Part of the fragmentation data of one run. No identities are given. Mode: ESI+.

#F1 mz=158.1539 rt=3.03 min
productMz: [79.0217,84.0570,88.9531,108.9601,116.0032,121.0339,135.0488,141.9568,155.0619,158.1559]
relInt: [13,10,9,6,11,12,11,6,14,100]

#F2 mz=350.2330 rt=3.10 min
productMz: [99.0866,132.0814,178.0846,192.1043,231.9323,238.1098,279.0930,304.2202,312.9392,350.2369]
relInt: [21,63,43,21,17,38,17,21,18,100]

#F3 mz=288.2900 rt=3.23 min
productMz: [106.0817,123.1095,170.9633,174.9014,209.2601,227.2010,265.9360,270.2706,283.0851,288.2928]
relInt: [11,10,10,10,18,18,12,13,10,100]

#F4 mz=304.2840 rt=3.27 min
productMz: [122.0837,135.0027,156.9807,187.0873,190.9452,197.0998,243.0307,246.0323,263.0027,304.2869]
relInt: [23,7,8,8,7,11,7,11,7,100]

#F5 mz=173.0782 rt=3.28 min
productMz: [125.9945,127.9739,131.9286,132.0017,149.9392,150.0149,165.8772,173.0785]
relInt: [2,1,2,2,3,12,1,100]

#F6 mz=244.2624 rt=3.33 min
productMz: [149.0123,151.0072,177.9458,184.9878,198.9806,207.1766,226.2574,227.0221,227.1609,244.2652]
relInt: [7,5,4,10,5,5,5,4,5,100]

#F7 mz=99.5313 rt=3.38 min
productMz: [87.0045,88.0209,96.0081]
relInt: [92,12,100]

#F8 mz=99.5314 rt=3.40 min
productMz: [88.0043,95.9927,96.0097,97.0098,97.0272]
relInt: [56,46,100,75,80]

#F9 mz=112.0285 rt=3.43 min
productMz: [79.0118,88.0207,89.0026,99.0202,100.0148,102.0309,106.0158,109.0326,110.0135,112.0288]
relInt: [12,9,11,23,8,14,9,8,9,100]

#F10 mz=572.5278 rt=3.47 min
productMz: [320.9162,435.0445,453.9544,500.9667,526.3915,526.5068,527.0077,527.5110,540.5269,548.0312]
relInt: [14,14,14,13,13,100,49,19,17,15]

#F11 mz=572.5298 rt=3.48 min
productMz: [149.0101,247.0912,321.7361,395.9701,470.2235,481.0154,526.5038,527.0146,530.4909,561.4140]
relInt: [24,22,21,16,15,19,100,38,18,17]

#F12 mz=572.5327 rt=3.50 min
productMz: [144.0486,432.2263,451.4964,506.0082,526.4144,526.5094,527.0204,535.5432,566.9538,569.0244]
relInt: [9,9,10,9,9,100,12,10,10,9]

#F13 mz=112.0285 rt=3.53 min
productMz: [88.0228,88.0994,91.0295,93.0217,93.0908,97.0274,99.0076,99.0220,106.9668,112.0280]
relInt: [8,6,5,5,5,12,6,5,5,100]

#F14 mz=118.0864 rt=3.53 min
productMz: [107.0226,118.0873]
relInt: [15,100]

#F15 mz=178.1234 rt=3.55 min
productMz: [101.0027,116.0031,119.0498,131.0017,149.0107,150.0126,153.9332,167.0172,178.1251]
relInt: [8,9,22,13,45,18,8,14,100]

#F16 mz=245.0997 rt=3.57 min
productMz: [131.0013,142.0167,184.9868,198.9999,204.1114,212.1451,215.0269,221.0266,227.0210,245.0996]
relInt: [7,8,19,12,9,12,12,10,9,100]

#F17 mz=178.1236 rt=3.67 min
productMz: [112.0250,112.9905,119.0461,130.9978,146.9586,149.0079,150.0190,155.0280,167.0291,178.1229]
relInt: [13,10,7,8,8,21,6,6,14,100]

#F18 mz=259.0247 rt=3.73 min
productMz: [131.0009,149.0103,167.0260,172.9574,178.8852,184.9910,186.9839,198.9172,202.9977,223.0484]
relInt: [29,35,44,15,12,36,13,12,26,100]

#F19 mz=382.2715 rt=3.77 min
productMz: [83.0868,97.1030,243.2020,264.2710,265.2705,266.2799,284.2932,284.3298,285.2976,362.2449]
relInt: [14,15,14,74,33,41,100,14,52,25]

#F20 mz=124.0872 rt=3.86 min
productMz: [99.9922,109.0367,113.9646,118.0409,120.0740,124.0862]
relInt: [10,9,7,14,7,100]

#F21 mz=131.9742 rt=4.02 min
productMz: [86.0787,86.0931,93.0225,106.0145,107.9549,112.0288,113.9619,120.0239,121.0324,131.9752]
relInt: [13,15,15,14,15,100,31,13,31,18]

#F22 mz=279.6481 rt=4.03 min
productMz: [83.0863,151.0467,155.0761,162.9734,177.0048,184.0720,217.1125,234.1310,240.0993,240.9989]
relInt: [23,24,28,19,20,32,28,19,100,26]

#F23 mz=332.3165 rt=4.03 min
productMz: [118.0878,123.1184,132.0629,262.0400,279.1370,284.2693,284.2982,310.2795,316.2592,332.3174]
relInt: [11,6,6,6,9,7,13,7,8,100]

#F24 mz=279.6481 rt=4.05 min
productMz: [123.1184,124.9980,149.0135,177.8117,186.0144,208.9987,233.0405,240.0977,251.0771,274.9966]
relInt: [35,88,43,43,44,30,34,100,47,32]

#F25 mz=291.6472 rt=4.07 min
productMz: [136.9372,143.0834,157.1029,158.9928,175.0367,181.9791,228.2074,240.0988,244.0308,253.0211]
relInt: [50,44,53,44,48,45,52,100,45,52]

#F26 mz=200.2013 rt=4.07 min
productMz: [88.9687,135.9480,147.9644,158.9647,173.0227,176.9782,177.9546,200.2023]
relInt: [9,14,7,5,7,8,6,100]

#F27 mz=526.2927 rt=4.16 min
productMz: [98.9821,104.1049,184.0725,185.0721,186.0775,385.2768,386.2761,508.2925,523.3447,526.2975]
relInt: [6,9,13,8,10,64,6,11,29,100]

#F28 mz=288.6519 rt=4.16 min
productMz: [95.0836,109.0976,184.0749,196.9284,214.9411,227.2012,240.1018,255.9988,263.2396,280.1504]
relInt: [33,26,74,36,28,42,100,77,52,24]

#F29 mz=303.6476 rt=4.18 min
productMz: [86.0957,91.0580,104.1054,112.9912,180.9539,184.0744,190.9617,210.9662,228.9804,240.0999]
relInt: [33,36,28,27,25,100,31,33,75,30]

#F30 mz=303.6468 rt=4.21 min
productMz: [79.0529,107.0825,162.9487,184.0749,212.2358,221.0504,240.0960,241.1053,260.3083,295.1510]
relInt: [42,27,38,100,32,25,33,51,25,51]

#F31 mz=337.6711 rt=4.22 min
productMz: [131.0036,136.9296,137.0254,156.1063,167.0497,220.1183,240.0955,292.1432,303.0198,318.2140]
relInt: [87,96,55,61,89,63,100,57,59,63]

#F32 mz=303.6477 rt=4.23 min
productMz: [74.9981,81.0686,103.8766,145.0976,159.0450,185.0745,209.0577,245.9979,267.1821,270.9618]
relInt: [42,64,43,48,42,37,100,42,40,57]

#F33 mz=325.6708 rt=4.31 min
productMz: [112.9901,184.0686,186.9919,241.0178,277.1626,280.1633,282.9973,283.0437,289.1535,314.1618]
relInt: [36,62,54,40,49,85,49,33,100,36]

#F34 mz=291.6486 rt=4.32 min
productMz: [104.1074,136.9371,139.0368,170.9917,173.0668,184.0693,215.0571,216.9785,228.9781,272.0205]
relInt: [100,42,59,39,59,62,41,43,59,50]

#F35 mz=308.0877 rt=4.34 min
productMz: [75.0239,153.0101,267.1474,269.1436,277.1570,285.0714,286.0862,287.0672,303.0815,304.0767]
relInt: [14,14,15,16,14,100,20,17,32,24]

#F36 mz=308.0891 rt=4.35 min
productMz: [89.0593,184.0726,199.0246,235.0012,240.0984,267.0529,285.0735,286.0728,303.0798,306.1161]
relInt: [21,21,17,27,32,16,100,33,40,16]

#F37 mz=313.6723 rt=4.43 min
productMz: [104.1052,118.9242,154.9409,180.9568,184.0733,190.9608,240.1016,277.1586,286.1614,313.6736]
relInt: [10,8,10,15,17,9,10,26,11,100]

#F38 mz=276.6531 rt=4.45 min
productMz: [81.0704,86.1015,109.0987,154.9383,158.0475,183.2084,184.0718,185.0789,216.9729,256.0019]
relInt: [45,64,53,65,45,54,100,45,49,85]

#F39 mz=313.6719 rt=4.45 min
productMz: [86.0925,112.9946,139.0343,162.9434,167.0417,184.0734,214.9408,256.0012,277.1545,313.6705]
relInt: [8,7,11,9,11,37,10,12,35,100]

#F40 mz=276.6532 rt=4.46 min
productMz: [104.1103,112.9912,118.9175,167.0434,180.9536,184.0751,210.9653,214.9365,239.0142,254.9449]
relInt: [41,48,44,95,53,100,43,49,40,39]

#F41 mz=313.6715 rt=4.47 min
productMz: [130.9992,143.8176,159.0511,184.0757,216.9848,240.0933,277.1593,278.1540,286.1555,313.6719]
relInt: [13,8,8,27,8,8,20,12,18,100]

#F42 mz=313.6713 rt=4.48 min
productMz: [112.9913,184.0737,226.9393,240.0967,268.1592,277.1545,286.1273,286.1565,288.6955,313.6741]
relInt: [6,14,5,5,10,17,4,8,6,100]

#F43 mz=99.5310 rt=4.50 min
productMz: [87.0032,88.0190,95.9979]
relInt: [100,16,6]

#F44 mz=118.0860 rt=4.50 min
productMz: [105.5000,118.0853]
relInt: [9,100]

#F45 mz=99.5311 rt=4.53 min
productMz: [79.0190,87.0011,88.0223,96.0093,96.1193,97.0274]
relInt: [62,100,100,95,21,54]

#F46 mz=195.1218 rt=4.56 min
productMz: [80.9388,107.0473,131.9504,133.0893,135.0426,139.0868,149.0118,167.0084,177.1090,195.1212]
relInt: [11,10,14,11,20,13,21,11,12,100]

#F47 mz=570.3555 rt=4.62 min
productMz: [86.0958,104.1104,105.1118,125.0009,184.0730,185.0814,512.0969,526.5056,568.3397,570.3594]
relInt: [2,12,2,3,36,3,2,4,5,100]

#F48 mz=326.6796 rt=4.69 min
productMz: [131.0010,139.0340,184.0750,210.9645,240.1009,281.1537,290.1632,291.1610,297.8691,310.1752]
relInt: [43,29,58,31,59,78,100,35,32,32]

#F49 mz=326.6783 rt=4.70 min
productMz: [158.0221,184.0697,202.1121,247.2451,278.1259,280.8744,289.0126,290.1454,290.1730,322.9409]
relInt: [27,32,24,30,27,27,26,47,100,25]

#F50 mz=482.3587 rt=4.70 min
productMz: [104.1052,181.0172,184.0785,278.9706,339.2901,365.1578,390.3415,479.6851,480.3267,482.3658]
relInt: [34,11,30,13,26,14,14,13,22,100]

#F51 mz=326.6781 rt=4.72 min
productMz: [84.9630,164.0357,234.0462,244.9839,245.0339,275.1962,284.8506,284.9280,290.1350,290.1616]
relInt: [32,34,37,31,27,27,43,30,31,100]

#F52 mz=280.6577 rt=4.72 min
productMz: [127.0742,158.0438,189.0634,205.0209,219.0841,231.9382,244.0030,251.0798,253.1541,279.0920]
relInt: [79,66,61,92,79,71,71,89,100,66]

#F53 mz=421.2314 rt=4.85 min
productMz: [108.0219,184.0811,221.9840,304.0201,321.1443,322.2466,326.9016,418.9758,419.0831,421.2361]
relInt: [10,11,13,14,16,11,10,12,16,100]

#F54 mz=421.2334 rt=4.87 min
productMz: [125.0026,125.0360,146.9809,206.8785,232.9079,299.0316,329.9251,331.2791,419.1895,421.2315]
relInt: [8,11,18,9,12,9,10,10,12,100]

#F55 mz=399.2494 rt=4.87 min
productMz: [85.0294,143.0090,189.1363,240.9498,283.2680,317.2088,341.2000,359.3380,391.9067,399.2540]
relInt: [13,15,15,18,25,20,14,14,14,100]

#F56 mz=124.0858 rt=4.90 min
productMz: [99.5323,100.0324,101.5274,124.0875]
relInt: [13,11,17,100]

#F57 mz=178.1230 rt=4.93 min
productMz: [84.9595,112.9883,116.9942,119.0489,120.0523,125.0729,149.0151,159.0088,167.0191,178.1251]
relInt: [7,8,7,22,11,12,15,6,21,100]

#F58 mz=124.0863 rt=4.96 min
productMz: [95.0817,99.9494,100.0376,111.0424,112.0290,113.9643,124.0861]
relInt: [7,19,10,11,13,8,100]

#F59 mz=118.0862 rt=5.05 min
productMz: [89.0714,98.9768,118.0876]
relInt: [9,8,100]

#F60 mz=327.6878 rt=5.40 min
productMz: [104.1060,172.9509,180.9583,184.0726,255.9958,290.9147,291.1699,299.6771,300.6806,327.6896]
relInt: [10,9,10,14,11,10,26,25,8,100]

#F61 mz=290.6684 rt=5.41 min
productMz: [101.0037,104.1122,112.9963,151.1494,227.1989,228.9787,240.1101,248.0257,283.1696,289.1208]
relInt: [62,67,77,82,82,74,100,69,64,64]

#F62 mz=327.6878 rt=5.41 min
productMz: [136.9320,138.9483,158.0403,181.1282,184.0721,216.9840,291.1791,299.6765,300.1779,327.6872]
relInt: [13,13,16,14,27,19,19,42,14,100]

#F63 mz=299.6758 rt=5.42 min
productMz: [104.1067,109.0969,125.0028,131.0037,159.0234,184.0743,221.1919,281.8480,282.1756,299.6772]
relInt: [20,20,42,21,22,100,22,22,27,76]

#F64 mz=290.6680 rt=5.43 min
productMz: [104.1052,139.0123,140.0709,172.9502,179.0109,184.0704,188.0703,241.0123,256.0166,281.2278]
relInt: [82,46,52,46,75,100,48,61,61,79]

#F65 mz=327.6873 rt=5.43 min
productMz: [167.0426,256.0051,282.1660,291.1726,299.6735,299.9302,300.1717,300.6885,311.1844,327.6890]
relInt: [18,21,11,62,42,10,18,11,10,100]

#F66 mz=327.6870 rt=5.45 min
productMz: [112.9898,125.0005,129.9362,149.0178,167.0454,184.0769,290.8802,291.1735,299.6738,327.6874]
relInt: [10,9,10,17,15,14,14,44,44,100]

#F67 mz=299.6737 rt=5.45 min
productMz: [131.0114,184.0749,226.0056,228.9717,254.9946,259.1169,260.9577,263.2336,269.9569,291.1738]
relInt: [28,27,29,45,31,28,25,27,26,100]

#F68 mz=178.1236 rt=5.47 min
productMz: [97.0994,144.1364,146.9645,149.0168,167.0182,168.0266,178.1260]
relInt: [11,9,5,19,10,10,100]

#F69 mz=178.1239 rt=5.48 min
productMz: [119.0527,130.9987,133.0824,146.9584,149.0124,153.9549,155.0314,178.1202]
relInt: [19,12,8,7,16,11,8,100]

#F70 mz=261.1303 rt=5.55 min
productMz: [131.0004,149.0106,175.1069,186.9831,187.1458,190.9619,198.1232,225.0509,245.2244,261.1309]
relInt: [16,20,16,12,10,11,19,12,14,100]

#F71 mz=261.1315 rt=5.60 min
productMz: [131.0006,149.0149,163.0856,168.9783,222.9206,232.0706,241.1330,242.9949,246.9699,261.1289]
relInt: [13,7,7,7,9,8,7,10,10,100]

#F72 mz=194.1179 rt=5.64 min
productMz: [133.0833,141.8424,149.0098,151.0917,154.9657,170.9455,176.0002,177.0141,188.0029,194.1186]
relInt: [14,13,11,8,8,8,8,11,12,100]

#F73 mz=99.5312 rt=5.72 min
productMz: [79.0185,87.0042,88.0031,88.0211,96.0118,97.0012]
relInt: [34,53,35,32,100,34]

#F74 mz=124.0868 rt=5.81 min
productMz: [81.9811,87.8861,88.0205,100.0292,117.9588,122.0393,124.0880]
relInt: [6,9,11,6,7,9,100]

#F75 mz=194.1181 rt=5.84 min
productMz: [80.9478,89.0597,133.0898,135.0430,151.9400,166.9763,167.0426,177.0090,184.9964,194.1198]
relInt: [11,5,8,7,4,5,7,5,5,100]

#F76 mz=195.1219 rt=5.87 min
productMz: [130.9997,135.0435,136.0355,137.9277,143.9701,152.9731,167.0267,170.9558,176.0965,188.9607]
relInt: [30,100,35,55,32,30,46,36,51,35]

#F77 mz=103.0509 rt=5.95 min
productMz: [79.0180,84.9616,88.0230,89.0277,97.0281,98.0300]
relInt: [18,4,94,8,100,7]

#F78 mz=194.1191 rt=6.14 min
productMz: [109.9561,122.9931,135.0436,138.9051,149.0171,153.1010,172.9814,177.1121,183.0983,194.1166]
relInt: [5,7,17,6,9,8,10,10,9,100]

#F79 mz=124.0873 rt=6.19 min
productMz: [113.9653,124.0872]
relInt: [10,100]

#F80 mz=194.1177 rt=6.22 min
productMz: [89.0580,103.0491,130.9681,131.0025,166.9836,168.9478,185.0083,186.9962,188.9655,194.1190]
relInt: [10,9,7,6,8,8,8,6,5,100]

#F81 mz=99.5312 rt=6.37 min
productMz: [87.0035,95.9897,96.0106,97.0106,97.0284]
relInt: [100,8,51,9,9]

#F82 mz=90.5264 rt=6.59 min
productMz: [76.5173,87.0056,88.0096,88.0225,88.4419,88.7371,90.5279]
relInt: [29,30,32,100,16,8,22]

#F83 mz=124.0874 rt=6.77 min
productMz: [80.0522,88.0250,93.0203,99.9479,102.9554,109.0373,113.9622,124.0880]
relInt: [14,8,6,6,5,8,3,100]

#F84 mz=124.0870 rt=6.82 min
productMz: [97.0258,100.0333,117.9579,124.0882]
relInt: [13,10,12,100]

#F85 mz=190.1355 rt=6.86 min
productMz: [113.9614,145.9912,171.9069,172.0014,172.0640,174.0766,177.0814,177.8998,179.0206,179.1248]
relInt: [100,68,74,97,64,64,81,64,84,87]

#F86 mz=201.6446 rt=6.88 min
productMz: [133.9896,153.1505,158.9797,178.9691,178.9965,179.1309,180.2280,188.1336,189.1048,190.1351]
relInt: [15,15,25,20,15,45,22,27,36,100]

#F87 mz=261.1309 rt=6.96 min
productMz: [138.0926,191.1814,193.0853,200.0650,241.9529,254.9575,261.1288]
relInt: [9,7,9,10,11,4,100]

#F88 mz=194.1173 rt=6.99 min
productMz: [107.0471,118.0022,121.0682,128.0429,131.0114,133.0675,135.0449,159.0033,177.1259,194.1140]
relInt: [8,10,9,11,9,8,53,6,6,100]

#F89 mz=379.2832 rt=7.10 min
productMz: [140.0400,167.0186,299.9806,334.1652,337.2100,338.8639,352.1945,377.1598,377.7774,379.2866]
relInt: [10,11,17,9,13,9,10,10,10,100]

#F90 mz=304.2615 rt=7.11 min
productMz: [81.0732,168.0233,171.8275,181.9955,190.8679,205.0829,224.9215,232.9742,245.2262,304.2625]
relInt: [3,3,5,3,3,3,3,5,4,100]

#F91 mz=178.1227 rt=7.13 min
productMz: [81.0674,91.0540,119.0491,131.0044,167.0191,174.0110,178.1240]
relInt: [11,8,5,10,11,10,100]

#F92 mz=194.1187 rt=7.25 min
productMz: [103.0490,135.0050,135.0433,159.0698,162.0098,164.9818,167.0200,170.9392,194.1198]
relInt: [9,13,31,7,9,7,10,7,100]

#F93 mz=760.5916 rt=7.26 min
productMz: [124.9972,184.0728,185.0730,243.9563,305.0190,641.3814,712.8155,757.5438,758.5717,760.5839]
relInt: [6,100,8,4,5,5,4,4,11,39]

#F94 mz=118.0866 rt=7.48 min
productMz: [117.9569,118.0050,118.0857,118.5098]
relInt: [6,11,100,12]

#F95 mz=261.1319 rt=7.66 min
productMz: [99.0440,162.9958,174.0156,192.8867,201.8659,214.1028,216.1311,241.1627,254.8755,261.1302]
relInt: [10,5,7,6,8,6,7,10,5,100]

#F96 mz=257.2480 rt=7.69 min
productMz: [80.9454,82.9444,103.0736,115.0752,133.0786,140.9044,159.0820,217.0918,237.9150,257.2440]
relInt: [10,22,18,14,11,15,13,15,14,100]

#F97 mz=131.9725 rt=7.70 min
productMz: [98.0177,100.0114,111.0180,112.0186,114.9655,115.9632,120.0236,121.0367,121.9639]
relInt: [49,42,42,42,45,34,100,55,36]

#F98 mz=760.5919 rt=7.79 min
productMz: [86.0979,124.9996,184.0737,185.0782,460.8412,495.3032,651.7368,757.5522,758.5644,760.5895]
relInt: [5,6,100,7,4,3,5,6,27,78]

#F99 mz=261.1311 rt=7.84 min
productMz: [80.9509,178.0186,184.1706,188.0309,193.0343,197.0149,201.0467,202.0910,223.0469,261.1324]
relInt: [9,7,7,10,8,10,9,7,4,100]

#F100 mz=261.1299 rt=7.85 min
productMz: [82.9452,131.0007,174.0804,175.9032,176.9441,177.9745,198.9662,228.1302,236.8898,261.1318]
relInt: [9,9,9,9,9,10,12,11,9,100]

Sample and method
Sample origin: Mus musculus
Instrument: Bruker impact HD (Q-TOF)
Time: embryonic day 15.5
Title: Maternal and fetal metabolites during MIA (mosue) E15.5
